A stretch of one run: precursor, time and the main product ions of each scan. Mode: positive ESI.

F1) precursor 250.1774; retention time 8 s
250.177;100.0
228.086;1.0
196.065;1.0
181.951;0.9
90.977;1.6
81.070;1.1
62.982;1.5
62.068;0.9
59.050;2.1
57.034;0.8

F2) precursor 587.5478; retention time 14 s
587.549;100.0
422.778;5.2
315.196;21.7
202.849;5.4
181.816;4.7
168.161;4.3
158.966;5.9
90.977;15.2
90.972;4.6
89.061;6.1

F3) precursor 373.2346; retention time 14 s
373.233;21.3
355.227;4.3
328.235;14.1
327.226;67.6
238.954;3.9
158.966;12.3
90.977;100.0
89.060;6.0
64.978;4.0
62.982;4.6

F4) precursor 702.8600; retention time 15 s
362.933;4.4
294.938;18.0
238.081;3.5
237.083;10.7
227.957;3.9
226.951;100.0
184.074;16.8
158.964;78.4
91.058;3.7
90.977;91.7

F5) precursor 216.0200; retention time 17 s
216.019;14.3
195.002;29.8
194.007;6.4
193.003;100.0
148.976;3.7
132.965;2.9
107.967;13.9
90.977;11.4
86.060;4.0
80.948;30.6

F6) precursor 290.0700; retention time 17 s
273.098;5.6
269.056;36.7
268.063;9.5
267.058;100.0
265.046;27.8
250.181;31.7
181.951;8.1
166.972;6.3
163.020;7.6
150.994;5.6

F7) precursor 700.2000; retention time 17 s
429.092;6.3
359.034;13.6
355.074;6.7
343.228;3.9
238.079;27.0
237.079;100.0
225.045;4.5
181.074;5.1
167.057;7.0
91.058;11.9

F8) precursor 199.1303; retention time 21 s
199.130;100.0
177.008;1.9
158.964;6.9
158.154;4.4
150.975;6.9
148.977;15.3
100.075;3.4
90.976;31.4
74.097;11.9
64.978;11.7

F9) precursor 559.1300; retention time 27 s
559.130;100.0
360.072;3.2
359.065;6.6
358.068;4.1
357.067;5.5
287.011;3.0
225.065;3.9
93.055;3.1
91.057;9.2
90.977;3.1

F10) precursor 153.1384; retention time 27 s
153.138;100.0
117.959;0.9
112.018;2.0
111.020;1.0
101.011;1.3
100.014;1.3
98.007;2.2
97.009;1.4
89.002;3.9
88.004;2.2

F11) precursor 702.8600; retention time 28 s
362.925;6.9
294.938;21.6
226.951;87.8
226.930;4.5
184.073;56.5
158.964;100.0
91.058;3.4
90.977;97.6
86.097;5.1
64.978;3.0

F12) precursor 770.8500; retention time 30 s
362.927;11.5
294.938;19.1
227.958;3.1
226.951;100.0
226.931;5.7
184.073;29.2
158.964;86.8
107.086;2.4
95.086;3.6
90.977;70.8

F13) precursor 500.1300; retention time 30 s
500.129;48.1
228.958;3.4
227.958;18.4
226.951;33.1
160.969;8.2
159.969;15.7
158.964;47.8
116.083;24.3
91.980;5.2
90.976;100.0

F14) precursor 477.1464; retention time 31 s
360.029;28.5
359.029;70.8
343.221;27.1
237.079;76.4
225.046;25.8
167.057;29.1
91.057;100.0
90.976;33.2
80.948;34.3
73.047;28.6

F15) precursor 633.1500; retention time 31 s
633.149;100.0
359.067;11.1
358.068;10.6
357.068;10.9
287.006;9.1
226.951;65.6
158.964;52.7
91.057;28.8
90.977;59.4
73.047;8.7

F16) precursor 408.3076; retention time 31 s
266.172;15.9
250.177;72.0
236.162;14.4
221.174;15.1
206.151;12.0
178.120;13.5
164.105;12.4
150.089;13.6
94.026;37.9
81.019;100.0

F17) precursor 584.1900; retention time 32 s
355.070;18.3
300.062;16.5
299.060;54.0
238.084;23.3
237.079;100.0
167.058;16.7
158.964;10.3
107.967;11.0
91.058;14.7
90.977;18.8

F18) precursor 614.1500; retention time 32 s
359.034;20.2
344.981;17.0
343.228;21.2
299.061;28.8
225.046;25.6
223.063;35.1
167.056;34.9
91.057;100.0
90.977;9.2
73.047;31.5

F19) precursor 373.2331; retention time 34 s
373.238;15.4
357.071;5.5
328.236;13.5
327.226;76.8
287.008;4.3
250.113;3.5
158.965;9.6
91.058;19.5
90.976;100.0
73.047;3.4

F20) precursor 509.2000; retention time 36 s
374.242;6.2
373.233;88.2
358.857;6.3
328.234;14.0
327.226;89.1
158.966;13.4
133.088;6.3
102.908;6.4
90.976;100.0
89.060;9.6

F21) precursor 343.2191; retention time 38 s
343.222;100.0
327.211;7.3
241.948;8.8
204.845;8.3
133.087;7.5
107.968;44.3
90.977;14.3
89.060;19.1
76.022;6.0
50.040;5.0

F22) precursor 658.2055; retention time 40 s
356.076;6.8
355.069;28.1
299.061;18.6
285.009;9.0
238.080;19.4
237.079;100.0
237.057;4.9
225.045;5.0
223.067;5.2
91.057;15.5

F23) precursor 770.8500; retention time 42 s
362.925;11.3
294.938;12.9
226.951;100.0
226.930;5.2
184.073;78.5
164.010;5.8
158.964;67.2
120.966;10.5
90.976;62.4
86.096;9.7

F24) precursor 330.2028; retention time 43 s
284.883;71.6
267.872;14.6
266.872;100.0
265.874;15.6
244.888;53.4
226.877;43.1
207.124;24.0
182.888;13.2
165.113;17.2
124.087;20.9

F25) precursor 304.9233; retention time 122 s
281.919;34.8
276.898;12.5
264.906;12.7
263.904;100.0
255.884;12.6
253.880;80.5
226.896;29.3
215.904;30.1
208.885;13.0
197.891;43.9

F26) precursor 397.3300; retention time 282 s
397.331;37.9
381.318;8.8
380.323;31.1
379.314;100.0
147.067;8.3
111.045;5.9
71.086;6.4

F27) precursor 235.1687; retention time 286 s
235.169;20.0
231.933;15.5
219.936;7.7
213.923;100.0
203.938;14.5
201.922;23.4
185.929;5.5
183.912;23.6
172.977;19.9
55.935;17.8

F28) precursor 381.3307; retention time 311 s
381.329;100.0
335.866;7.9
220.827;3.9
190.904;4.0
145.044;17.1
129.049;7.8
100.984;3.2
55.914;3.2

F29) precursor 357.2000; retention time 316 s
357.203;100.0
289.218;13.3
184.075;11.4
149.025;11.0
133.976;11.0
117.961;12.9
115.965;36.3
91.055;14.4
80.948;12.1
73.029;8.7

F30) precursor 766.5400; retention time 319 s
737.092;2.4
550.695;2.3
467.887;2.6
185.079;2.3
184.073;100.0
146.982;15.5
125.001;4.6
89.060;2.7
86.096;16.1
57.071;2.4

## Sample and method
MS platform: Q Exactive
Preparation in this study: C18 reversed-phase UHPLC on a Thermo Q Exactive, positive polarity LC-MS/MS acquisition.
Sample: method: C18 RP-UHPLC, positive mode, Q Exactive; run type: pooled QC
Project: ONR HumanStudy
Keywords: Sleep
Repository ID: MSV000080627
